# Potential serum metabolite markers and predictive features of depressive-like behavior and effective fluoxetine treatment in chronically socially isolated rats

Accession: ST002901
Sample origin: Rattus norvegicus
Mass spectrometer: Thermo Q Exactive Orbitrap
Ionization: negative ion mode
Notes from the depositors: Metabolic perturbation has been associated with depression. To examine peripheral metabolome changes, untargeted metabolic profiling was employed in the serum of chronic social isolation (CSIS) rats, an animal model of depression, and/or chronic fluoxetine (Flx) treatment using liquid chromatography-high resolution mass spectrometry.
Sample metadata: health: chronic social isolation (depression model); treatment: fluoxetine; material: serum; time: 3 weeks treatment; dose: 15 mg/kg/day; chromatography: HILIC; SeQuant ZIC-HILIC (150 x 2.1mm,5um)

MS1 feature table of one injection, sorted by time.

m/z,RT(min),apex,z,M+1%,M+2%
153.0317,8.05,5.1e5,-,-,-
132.8691,8.05,4.4e5,-,-,-
119.0362,8.05,4.3e5,-,-,-
595.2887,8.05,4.0e5,1,25,-
597.3047,8.05,3.7e5,-,-,-
258.0566,8.05,3.2e5,-,-,-
129.0570,8.05,3.1e5,-,-,-
239.0775,8.05,2.7e5,-,-,-
231.9319,8.05,2.6e5,-,-,-
585.3048,8.05,2.6e5,-,-,-
134.8664,8.05,2.5e5,-,-,-
220.0830,8.05,1.8e5,-,-,-
310.1143,8.05,1.4e5,-,-,-
178.8813,8.05,1.4e5,-,-,-
230.9972,8.05,8.0e4,-,-,-
255.2328,8.05,7.3e4,-,-,-
161.0101,8.05,5.6e4,-,-,-
313.0927,8.05,5.6e4,-,-,-
261.1093,8.05,4.8e4,-,-,-
150.0498,8.05,4.7e4,-,-,-
204.1246,8.05,4.6e4,-,-,-
187.9425,8.05,4.4e4,-,-,-
180.8796,8.05,4.4e4,-,-,-
157.0154,8.05,3.6e4,-,-,-
232.9320,8.05,3.3e4,-,-,-
221.0127,8.05,3.1e4,-,-,-
142.0520,8.05,3.0e4,-,-,-
110.0261,8.05,2.4e4,-,-,-
165.0202,8.05,2.0e4,-,-,-
166.0518,8.05,1.8e4,-,-,-
164.8919,8.05,1.6e4,-,-,-
175.0619,8.05,1.5e4,-,-,-
229.9373,8.05,1.4e4,-,-,-
150.9926,8.05,1.3e4,-,-,-
205.0723,8.05,1.2e4,-,-,-
126.9371,8.10,3.7e5,-,-,-
285.0615,8.10,3.5e5,-,-,-
464.3143,8.10,3.2e5,-,-,-
274.0027,8.10,3.0e5,-,-,-
242.0521,8.10,1.7e5,-,-,-
450.2626,8.10,1.4e5,-,-,-
155.8753,8.10,1.4e5,-,-,-
136.8643,8.10,1.3e5,-,-,-
73.9707,8.10,8.9e4,-,-,-
308.0774,8.10,7.8e4,-,-,-
173.0099,8.10,7.4e4,-,-,-
187.8617,8.10,7.2e4,-,-,-
157.8731,8.10,6.8e4,-,-,-
160.8979,8.10,5.8e4,-,-,-
447.0599,8.10,5.3e4,-,-,-
138.0320,8.10,5.3e4,-,-,-
162.8950,8.10,4.4e4,-,-,-
89.0335,8.10,4.2e4,-,-,-
84.9912,8.10,4.0e4,-,-,-
138.8613,8.10,2.6e4,-,-,-
115.0221,8.10,2.3e4,-,-,-
182.0468,8.10,1.8e4,-,-,-
159.8704,8.10,1.8e4,-,-,-
111.0102,8.10,1.8e4,-,-,-
144.9604,8.10,1.4e4,-,-,-
80.9753,8.10,1.0e4,-,-,-
215.0334,8.16,4.0e5,1,6,31
133.0155,8.16,4.0e5,-,-,-
91.0294,8.16,2.4e5,-,-,-
635.2838,8.16,7.9e4,-,-,-
234.0809,8.16,3.8e4,-,-,-
192.9294,8.16,2.5e4,-,-,-
364.1074,8.16,2.4e4,-,-,-
146.9245,8.16,1.8e4,-,-,-
852.5762,8.22,5.0e5,1,54,-
850.5612,8.22,4.7e5,-,-,-
195.0516,8.22,1.1e5,-,-,-
310.0965,8.22,8.4e4,-,-,-
102.9499,8.22,2.4e4,-,-,-
188.9499,8.22,2.1e4,-,-,-
125.9301,8.22,1.4e4,-,-,-
133.0153,8.27,2.7e5,-,-,-
171.9478,8.27,5.6e4,-,-,-
824.5452,8.27,4.3e4,-,-,-
121.0056,8.27,1.3e4,-,-,-
544.2677,8.33,3.9e5,1,32,6
238.0393,8.33,3.9e5,-,-,-
135.0310,8.33,2.7e5,-,-,-
129.0569,8.33,2.4e5,-,-,-
870.5867,8.33,1.1e5,1,51,27
868.5704,8.33,5.7e4,1,34,-
812.5808,8.33,4.7e4,-,-,-
215.0680,8.33,2.5e4,-,-,-
98.9078,8.33,1.3e4,-,-,-
244.1091,8.39,2.1e5,-,-,-
816.5759,8.39,1.7e5,1,59,-
800.5453,8.39,1.2e5,1,48,-
792.5329,8.39,6.4e4,1,37,-
138.0313,8.39,1.6e4,-,-,-
209.0672,8.44,5.2e5,1,8,-
313.0564,8.44,5.0e5,-,-,-
846.5871,8.44,3.2e5,1,48,17
233.0780,8.44,3.0e5,-,-,-
238.1298,8.44,3.0e5,-,-,-
842.5556,8.44,2.6e5,1,45,-
